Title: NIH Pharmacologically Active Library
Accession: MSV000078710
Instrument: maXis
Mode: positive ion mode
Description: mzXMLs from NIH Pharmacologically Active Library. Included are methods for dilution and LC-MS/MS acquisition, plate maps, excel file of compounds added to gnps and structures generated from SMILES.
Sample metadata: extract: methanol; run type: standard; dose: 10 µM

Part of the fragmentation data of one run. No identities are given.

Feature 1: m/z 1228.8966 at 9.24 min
<mz>565.422 685.428 566.425 686.428 567.419 569.383 226.944 687.222 403.093 474.744 799.811 722.565 277.889 568.414 962.955 546.269 355.100 409.154 1013.461 1224.809 312.751 106.012 569.342 598.773 646.419 1163.526 701.434 384.910 564.897 852.974 892.002 965.291 438.332 592.638 648.937 744.699</mz>
<intensity>100.0 64.9 55.8 43.4 29.3 24.4 23.1 20.3 19.8 19.8 19.8 18.6 16.5 16.5 16.5 15.7 14.9 14.5 14.5 14.5 14.1 13.6 13.6 13.6 13.6 13.6 13.2 12.8 12.8 12.8 12.8 12.8 12.4 12.4 12.4 12.4</intensity>

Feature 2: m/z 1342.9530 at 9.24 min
<mz>685.432 686.435 663.449 607.395 685.329 551.322 608.396 686.509 664.450 496.274</mz>
<intensity>100.0 32.2 15.5 8.1 6.4 5.9 5.6 5.5 4.5 4.4</intensity>

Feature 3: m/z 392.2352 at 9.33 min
<mz>147.112 287.031 232.930 320.161 249.994 107.089 217.248 194.924 322.680 345.079 132.098 133.104 311.183 383.868 293.091 244.888 265.003 222.914 307.076 162.135 173.040 214.948 251.017 269.026 303.368 87.999 131.132 328.112 230.973 231.067 140.924 161.131 324.061 148.120 216.961 253.018</mz>
<intensity>100.0 61.4 55.1 46.5 44.9 43.3 40.9 40.2 40.2 39.4 38.6 38.6 38.6 37.8 36.2 35.4 35.4 34.6 34.6 33.9 33.9 33.9 33.9 33.9 33.9 33.1 33.1 33.1 32.3 31.5 30.7 30.7 30.7 29.9 29.9 29.9</intensity>

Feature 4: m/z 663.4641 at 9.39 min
<mz>383.137 439.206 214.916 551.326 496.278 495.262 552.326 593.200 443.033 327.093 497.744 250.949 392.826 204.925 327.064 519.767 589.290 131.958 232.917 335.169 496.231 533.896 143.996 608.381 282.902 484.819 170.921 217.968 249.158 344.865 556.011 436.251 440.223 142.160 53.967 349.995</mz>
<intensity>100.0 100.0 88.8 83.7 79.6 74.5 73.5 65.3 57.1 56.1 50.0 46.9 45.9 44.9 44.9 43.9 43.9 42.8 42.8 42.8 42.8 42.8 41.8 40.8 39.8 38.8 36.7 36.7 36.7 36.7 36.7 35.7 34.7 33.7 32.6 32.6</intensity>

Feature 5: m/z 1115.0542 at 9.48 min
<mz>194.035 196.032 955.219 714.397 895.071 178.022 812.344 195.036 498.419 731.516 670.539 137.951 929.892 150.971 192.019 196.077 743.656 923.004 940.549 1074.396 176.030 288.912 107.962 959.542 487.830 775.730 829.921 724.888 197.039 440.522 253.896 902.913 871.506</mz>
<intensity>100.0 41.4 27.5 21.0 20.0 19.7 19.7 18.6 17.3 15.3 14.9 14.6 13.2 12.9 12.9 12.9 12.5 12.5 12.5 12.2 11.9 11.9 11.5 11.2 10.5 10.2 10.2 9.5 8.1 7.5 6.8 6.4 5.4</intensity>

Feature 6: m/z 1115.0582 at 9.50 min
<mz>194.035 196.033 933.379 195.038 71.963 503.167 1001.936 192.023 744.666 149.096 197.034 101.001 103.890 178.013 554.153 834.629 193.981 355.813 486.389 599.654 851.504 988.568 921.982 931.495 1022.973 944.955</mz>
<intensity>100.0 37.3 20.0 12.6 12.4 11.9 10.9 10.7 10.4 10.2 9.7 8.1 8.1 7.8 7.8 7.4 7.1 6.9 6.9 6.9 6.9 6.7 6.2 5.7 5.5 4.0</intensity>

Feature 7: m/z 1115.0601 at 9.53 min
<mz>194.036 196.033 195.034 797.702 484.731 1009.296 139.941 174.010 176.030 685.220 184.898 212.093 140.893 197.037 521.811 148.979 204.046 853.632 878.583 917.842 913.338 164.838 194.192 87.067 921.971 906.427 219.118 196.205 583.117 195.988 924.523</mz>
<intensity>100.0 85.4 36.0 21.5 17.5 16.4 15.6 15.6 14.6 14.2 13.8 13.8 13.5 13.5 13.1 12.7 12.7 12.7 11.3 10.2 9.8 9.5 9.1 8.7 7.3 6.9 6.2 5.8 4.4 4.0 4.0</intensity>

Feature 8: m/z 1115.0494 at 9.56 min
<mz>194.035 196.033 197.036 345.997 818.431 194.078 921.119 113.891 677.956 152.992 174.996 195.034 482.258 754.868 897.956 548.811 96.997 1004.016 769.451 874.646 51.062</mz>
<intensity>100.0 66.7 15.2 15.2 14.5 13.8 13.1 12.4 11.7 11.3 11.3 11.3 11.3 11.3 11.3 10.6 8.5 8.2 6.0 5.7 4.6</intensity>

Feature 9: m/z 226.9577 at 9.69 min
<mz>163.937 97.965 135.948 186.941 116.979 155.080 161.900 190.902 166.164 100.961 95.014 163.955 168.926 127.889 178.933 185.933 118.939 120.954 141.961 177.918 156.977 183.084 105.935 138.963 118.110 116.951 167.849 166.991 179.914</mz>
<intensity>100.0 52.7 41.2 37.4 35.9 35.9 32.1 31.3 30.5 29.8 29.0 29.0 29.0 28.2 28.2 28.2 26.0 26.0 25.2 23.7 22.9 20.6 19.8 18.3 14.5 12.2 11.5 10.7 9.2</intensity>

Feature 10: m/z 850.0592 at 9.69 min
<mz>807.987 675.993 753.005 542.271 593.282 632.213 524.980 540.747 177.801 616.607 564.647 578.019 598.729 641.601 247.129 620.756 418.889 558.040 584.973 543.964 284.867 431.926 469.964 700.612 808.996 325.084 635.937 797.286 523.959 89.003 441.292 695.989 735.943 617.022 567.877 633.685</mz>
<intensity>100.0 59.4 50.5 48.5 48.5 47.5 45.6 44.6 42.6 39.6 38.6 38.6 37.6 36.6 35.6 32.7 31.7 31.7 31.7 28.7 27.7 27.7 27.7 26.7 26.7 25.7 25.7 25.7 24.8 22.8 21.8 19.8 19.8 18.8 14.9 8.9</intensity>

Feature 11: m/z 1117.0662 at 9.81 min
<mz>194.034 1066.426 63.060 784.697 879.733 380.987 555.659 195.033 176.019 480.760 221.997 827.589 154.097 724.701 644.710 912.711 202.018 193.056 196.035 340.289 193.075 921.964 89.033 180.152 832.819 1086.066 1037.565 745.535 570.207 875.682 195.817</mz>
<intensity>100.0 26.8 22.0 21.7 21.3 19.3 18.5 18.1 17.7 17.7 17.3 17.3 16.5 16.1 15.7 15.0 14.6 13.8 13.8 13.8 12.6 12.6 11.8 11.0 11.0 10.6 10.2 7.5 7.1 6.7 4.7</intensity>

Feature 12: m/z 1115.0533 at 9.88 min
<mz>194.033 196.038 679.024 622.512 842.457 924.862 158.006 922.007 176.018 189.971 195.033 197.045 912.676 193.078 727.635 158.965 874.023 193.031 910.566 923.029 910.524 714.121 912.718 986.811 194.122 639.581</mz>
<intensity>100.0 76.4 35.7 28.0 26.8 26.1 24.8 24.8 24.2 24.2 23.6 22.9 20.4 19.8 19.8 19.1 18.5 16.6 14.6 14.6 12.1 8.9 8.9 7.6 6.4 5.7</intensity>

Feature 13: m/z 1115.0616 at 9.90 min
<mz>194.036 196.030 191.974 182.021 163.092 801.106 193.020 808.565 530.833 631.673 945.017 194.009 196.093 922.005 682.654 890.926 949.593 727.635 890.368 991.217 194.092 202.987</mz>
<intensity>100.0 66.0 43.3 34.7 31.9 29.8 28.4 26.2 24.8 24.8 24.8 24.1 23.4 22.0 20.6 20.6 16.3 15.6 15.6 13.5 8.5 8.5</intensity>

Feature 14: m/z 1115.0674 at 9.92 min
<mz>196.030 194.033 1099.304 1020.462 197.045 176.022 223.985 133.985 158.938 728.178 954.660 212.995 848.696 923.029 195.047 813.383 785.796 1063.342 1016.834 211.045 1014.424 922.019 195.976 972.602 822.182 203.160 195.801 134.070</mz>
<intensity>100.0 76.2 29.7 28.5 27.9 26.7 26.2 25.6 23.3 22.1 22.1 21.5 21.5 20.3 19.2 18.6 18.0 18.0 17.4 16.9 16.9 15.7 14.5 12.8 11.6 9.9 8.1 5.8</intensity>
